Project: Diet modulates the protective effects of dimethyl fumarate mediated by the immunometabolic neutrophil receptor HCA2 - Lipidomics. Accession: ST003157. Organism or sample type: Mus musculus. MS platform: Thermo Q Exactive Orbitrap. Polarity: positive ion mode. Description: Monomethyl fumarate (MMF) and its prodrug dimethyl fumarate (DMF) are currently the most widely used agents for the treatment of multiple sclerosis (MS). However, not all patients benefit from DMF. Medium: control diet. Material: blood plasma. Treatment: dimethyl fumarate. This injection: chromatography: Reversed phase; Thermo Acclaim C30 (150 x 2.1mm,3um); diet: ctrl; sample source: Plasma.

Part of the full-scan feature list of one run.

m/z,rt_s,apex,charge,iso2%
965.6966,1166,9.7e6,1,41
1876.4565,1166,8.3e6,1,78
986.7895,1166,4.0e6,1,21
1017.7129,1166,2.5e6,1,-
985.7935,1166,2.4e6,-,-
1425.3888,1166,1.1e6,1,-
961.7225,1166,1.0e6,-,-
1034.7018,1166,5.4e5,-,-
860.7319,1169,3.5e6,1,-
830.7220,1169,2.5e6,1,-
886.7483,1169,2.2e6,1,-
577.5176,1169,2.1e6,-,-
1927.4761,1169,1.8e6,1,-
1902.4669,1169,1.6e6,1,-
865.6865,1169,1.3e6,-,-
872.7503,1169,9.9e5,-,-
569.4548,1169,2.8e5,-,-
766.6900,1172,7.1e6,1,14
1750.4092,1172,4.7e6,1,-
851.7110,1172,3.8e6,-,-
369.3504,1172,3.1e6,1,-
1852.4516,1172,2.9e6,1,-
740.6748,1172,2.7e6,1,-
771.6452,1172,2.3e6,1,-
1724.3951,1172,2.1e6,1,-
595.4705,1172,1.8e6,1,-
1015.7141,1172,1.7e6,1,-
1745.4570,1172,1.5e6,1,-
603.5334,1172,1.2e6,1,-
645.4865,1172,1.1e6,-,-
1036.8070,1172,8.9e5,-,-
835.6766,1172,7.0e5,1,-
1719.4387,1172,6.8e5,1,-
911.7573,1172,6.2e5,-,-
958.6719,1172,2.6e5,-,-
797.6612,1175,5.0e6,1,16
493.4237,1175,5.0e5,-,-
1788.4252,1175,4.5e5,-,-
585.4862,1175,2.6e5,-,-
906.7528,1177,1.0e7,1,-
